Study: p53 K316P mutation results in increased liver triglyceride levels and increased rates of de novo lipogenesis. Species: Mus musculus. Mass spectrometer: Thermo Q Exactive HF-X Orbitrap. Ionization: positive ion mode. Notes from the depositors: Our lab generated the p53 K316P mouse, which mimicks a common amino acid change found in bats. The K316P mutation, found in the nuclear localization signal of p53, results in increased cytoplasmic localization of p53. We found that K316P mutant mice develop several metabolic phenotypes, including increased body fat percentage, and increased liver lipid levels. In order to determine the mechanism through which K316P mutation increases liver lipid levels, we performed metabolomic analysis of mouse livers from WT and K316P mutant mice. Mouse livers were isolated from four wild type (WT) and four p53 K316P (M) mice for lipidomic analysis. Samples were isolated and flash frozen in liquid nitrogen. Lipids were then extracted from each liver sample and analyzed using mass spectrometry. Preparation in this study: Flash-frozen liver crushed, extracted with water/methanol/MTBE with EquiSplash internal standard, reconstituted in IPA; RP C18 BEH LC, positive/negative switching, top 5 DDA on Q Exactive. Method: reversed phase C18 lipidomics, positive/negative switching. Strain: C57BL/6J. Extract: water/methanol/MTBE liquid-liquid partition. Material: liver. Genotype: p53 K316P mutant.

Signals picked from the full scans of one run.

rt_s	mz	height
511	366.3729	5.8e5
513	608.4645	1.4e7
513	777.5226	4.6e6
513	836.5218	4.3e6
513	630.4472	1.7e6
513	340.3573	1.4e6
513	695.5021	1.1e6
513	389.3049	9.8e5
514	892.5248	1.5e7
514	800.5201	1.4e7
514	772.5488	1.0e7
514	743.4623	5.3e6
514	816.4938	3.1e6
514	218.7000	3.1e6
514	1201.8663	1.0e6
514	284.3312	8.8e5
516	818.5094	1.8e7
516	1582.0833	1.4e7
516	1558.0834	1.2e7
516	1709.1368	6.4e6
516	1534.0871	5.8e6
516	1656.0995	5.4e6
516	1184.8397	2.8e6
516	573.4876	2.7e6
516	822.5645	2.5e6
516	361.2735	2.0e6
516	786.5598	1.7e6
517	1658.1156	2.4e7
517	880.5840	1.3e7
517	1606.0828	1.0e7
517	812.5232	4.2e6
517	1680.1001	3.3e6
517	1623.0576	2.3e6
517	218.7056	1.4e6
517	939.5258	1.1e6
518	1630.0822	7.8e6
518	387.2889	9.9e5
520	762.5062	2.6e7
520	792.5539	1.4e7
520	767.4610	6.9e6
